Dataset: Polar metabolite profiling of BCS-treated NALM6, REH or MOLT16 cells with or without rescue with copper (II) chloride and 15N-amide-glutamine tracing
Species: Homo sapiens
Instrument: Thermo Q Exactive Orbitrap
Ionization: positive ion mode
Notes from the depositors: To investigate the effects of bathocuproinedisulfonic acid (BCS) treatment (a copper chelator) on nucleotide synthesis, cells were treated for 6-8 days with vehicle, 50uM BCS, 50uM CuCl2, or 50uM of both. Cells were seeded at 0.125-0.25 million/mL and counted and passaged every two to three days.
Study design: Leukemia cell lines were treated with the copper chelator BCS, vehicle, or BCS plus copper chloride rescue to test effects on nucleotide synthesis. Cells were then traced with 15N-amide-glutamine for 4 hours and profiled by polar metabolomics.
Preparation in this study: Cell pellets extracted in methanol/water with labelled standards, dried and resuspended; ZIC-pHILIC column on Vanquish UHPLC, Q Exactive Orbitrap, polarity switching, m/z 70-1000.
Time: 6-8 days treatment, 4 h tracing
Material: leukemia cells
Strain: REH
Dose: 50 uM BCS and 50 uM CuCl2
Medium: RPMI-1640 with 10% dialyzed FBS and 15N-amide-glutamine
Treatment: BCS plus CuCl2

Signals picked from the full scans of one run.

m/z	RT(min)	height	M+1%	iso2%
585.148	9.90	8.0e4	-	-
504.766	9.93	2.2e5	-	-
126.266	9.93	2.0e5	-	-
677.077	9.93	1.7e5	-	-
345.033	9.93	1.4e5	-	-
157.080	9.93	1.2e5	-	-
118.050	9.93	1.1e5	-	-
307.112	9.93	9.0e4	-	-
250.104	9.93	9.0e4	-	-
433.107	9.93	8.3e4	-	-
981.139	9.95	6.8e5	47	27
322.088	9.95	6.3e5	-	-
649.092	9.95	3.9e5	38	-
279.081	9.95	3.5e5	-	-
530.054	9.95	2.9e5	-	-
272.999	9.95	2.2e5	-	-
505.369	9.95	2.0e5	-	-
398.081	9.95	2.0e5	-	-
198.077	9.95	2.0e5	-	-
155.011	9.95	2.0e5	-	-
190.048	9.95	1.8e5	-	-
308.070	9.95	1.8e5	-	-
155.082	9.95	1.3e5	-	-
475.048	9.95	1.3e5	-	-
616.168	9.95	1.3e5	-	-
177.066	9.95	1.2e5	-	-
195.003	9.97	8.1e5	-	-
437.091	9.97	6.4e5	16	-
140.011	9.97	5.9e5	-	-
454.118	9.97	5.5e5	-	-
216.087	9.97	3.9e5	-	-
543.027	9.97	3.9e5	33	-
292.113	9.97	2.7e5	-	-
413.064	9.97	2.2e5	-	-
315.079	9.97	2.1e5	-	-
382.144	9.97	1.7e5	-	-
329.004	9.97	1.3e5	-	-
301.052	9.97	1.2e5	-	-
394.077	9.97	9.2e4	-	-
180.066	10.00	4.0e5	-	-
397.068	10.00	3.3e5	-	-
361.086	10.00	2.5e5	-	-
379.058	10.00	1.7e5	-	-
953.147	10.00	1.5e5	-	-
295.101	10.00	1.4e5	-	-
320.072	10.00	1.3e5	-	-
350.087	10.02	2.6e5	-	-
431.074	10.02	2.3e5	-	-
213.160	10.02	1.4e5	-	-
290.240	10.02	1.3e5	-	-
150.027	10.02	1.2e5	-	-
243.049	10.02	1.2e5	-	-
351.042	10.02	1.2e5	-	-
250.998	10.02	1.0e5	-	-
214.071	10.05	5.7e5	-	-
489.115	10.05	4.2e5	-	-
187.024	10.05	1.7e5	-	-
277.149	10.05	1.6e5	-	-
463.088	10.05	1.1e5	-	-
197.064	10.05	1.1e5	-	-
75.100	10.05	7.4e4	-	-
72.044	10.07	6.4e5	-	-
602.156	10.07	6.2e5	22	-
215.102	10.07	3.5e5	-	-
238.092	10.07	3.2e5	-	-
277.054	10.07	2.7e5	-	-
158.165	10.07	1.7e5	-	-
380.098	10.07	1.4e5	-	-
323.096	10.07	1.3e5	-	-
499.063	10.10	7.8e5	23	-
321.053	10.10	5.0e5	-	-
289.102	10.10	2.0e5	-	-
143.034	10.10	1.5e5	-	-
494.125	10.10	1.2e5	-	-
172.072	10.10	1.1e5	-	-
193.009	10.10	9.3e4	-	-
74.024	10.12	4.5e5	-	-
341.062	10.12	4.1e5	-	-
461.065	10.12	1.8e5	-	-
270.044	10.12	1.8e5	-	-
273.119	10.12	1.8e5	-	-
316.054	10.12	1.4e5	-	-
433.330	10.12	1.2e5	-	-
162.055	10.14	6.0e5	-	-
116.071	10.14	5.3e5	-	-
188.053	10.14	4.5e5	-	-
136.062	10.14	3.1e5	-	-
391.133	10.14	3.1e5	-	-
680.474	10.14	1.6e5	-	-
174.998	10.14	1.6e5	-	-
155.081	10.14	1.5e5	-	-
175.072	10.14	1.5e5	-	-
290.097	10.14	1.3e5	-	-
199.144	10.14	1.2e5	-	-
147.092	10.14	1.1e5	-	-
190.108	10.17	2.0e5	-	-
405.008	10.17	1.4e5	-	-
773.145	10.17	1.4e5	-	-
632.062	10.19	5.5e5	-	-
774.144	10.19	2.5e5	-	-
131.118	10.19	2.5e5	-	-
259.092	10.19	2.4e5	-	-
775.142	10.19	2.2e5	-	-
423.032	10.19	1.4e5	-	-
205.090	10.19	1.3e5	-	-
392.118	10.19	1.2e5	-	-
72.044	10.22	8.6e5	-	-
138.055	10.22	6.6e5	-	-
310.112	10.22	4.9e5	-	-
626.109	10.22	4.0e5	47	-
385.069	10.22	3.7e5	-	-
630.067	10.22	3.1e5	-	-
255.008	10.22	3.1e5	-	-
136.112	10.22	2.7e5	-	-
148.067	10.22	2.4e5	-	-
143.045	10.22	1.7e5	-	-
150.128	10.22	1.7e5	-	-
170.118	10.22	1.6e5	-	-
102.128	10.22	1.3e5	-	-
415.079	10.24	8.6e5	26	-
166.016	10.24	7.0e5	-	-
429.058	10.24	6.8e5	-	-
166.083	10.24	5.1e5	-	-
305.097	10.24	4.5e5	-	-
631.065	10.24	4.4e5	-	-
177.087	10.24	4.3e5	-	-
166.058	10.24	4.3e5	-	-
287.086	10.24	3.3e5	-	-
335.057	10.24	3.1e5	-	-
352.099	10.24	3.0e5	-	-
276.118	10.24	2.5e5	-	-
292.102	10.24	2.1e5	-	-
625.112	10.24	2.0e5	-	-
189.197	10.24	1.9e5	-	-
256.093	10.24	1.9e5	-	-
406.005	10.24	1.9e5	-	-
487.140	10.24	1.7e5	-	-
132.054	10.24	1.7e5	-	-
117.102	10.24	1.4e5	-	-
75.031	10.24	1.2e5	-	-
73.028	10.24	1.2e5	-	-
163.112	10.24	1.2e5	-	-
329.046	10.24	1.1e5	-	-
183.076	10.24	1.1e5	-	-
170.045	10.24	9.5e4	-	-
384.093	10.27	5.8e5	-	-
187.073	10.27	5.7e5	-	-
139.052	10.27	4.5e5	-	-
248.076	10.27	4.4e5	-	-
265.102	10.27	4.3e5	-	-
114.092	10.27	3.5e5	-	-
166.088	10.27	3.3e5	-	-
366.082	10.27	2.9e5	-	-
228.050	10.27	2.5e5	-	-
227.183	10.27	1.8e5	-	-
103.039	10.27	1.8e5	-	-
327.007	10.27	1.7e5	-	-
347.107	10.27	1.7e5	-	-
198.186	10.27	1.5e5	-	-
181.061	10.27	1.4e5	-	-
450.018	10.27	1.4e5	-	-
137.071	10.27	1.3e5	-	-
88.076	10.29	7.9e5	-	-
166.129	10.29	7.4e5	-	-
254.087	10.29	4.3e5	-	-
277.115	10.29	3.5e5	-	-
148.055	10.29	3.0e5	-	-
378.102	10.29	2.7e5	-	-
100.039	10.29	2.2e5	-	-
335.107	10.29	2.2e5	-	-
168.066	10.29	2.2e5	-	-
463.119	10.29	2.1e5	-	-
231.069	10.29	2.1e5	-	-
103.058	10.29	1.7e5	-	-
124.039	10.29	1.6e5	-	-
469.129	10.29	1.6e5	-	-
472.129	10.29	1.3e5	-	-
376.086	10.29	1.1e5	-	-
221.077	10.31	7.6e5	-	-
451.119	10.31	6.1e5	-	-
356.128	10.31	4.4e5	-	-
462.054	10.31	4.3e5	-	-
365.117	10.31	3.9e5	-	-
309.092	10.31	3.6e5	-	-
147.029	10.31	3.3e5	-	-
193.035	10.31	3.1e5	-	-
447.070	10.31	3.0e5	-	-
577.089	10.31	2.8e5	-	-
282.081	10.31	2.3e5	-	-
256.263	10.31	2.2e5	-	-
757.081	10.31	2.1e5	-	-
449.103	10.31	2.0e5	-	-
145.062	10.31	1.9e5	-	-
467.009	10.31	1.9e5	-	-
431.092	10.31	1.8e5	-	-
307.065	10.31	1.8e5	-	-
466.118	10.31	1.7e5	-	-
301.052	10.31	1.6e5	-	-
426.123	10.31	1.3e5	-	-
160.134	10.31	1.3e5	-	-
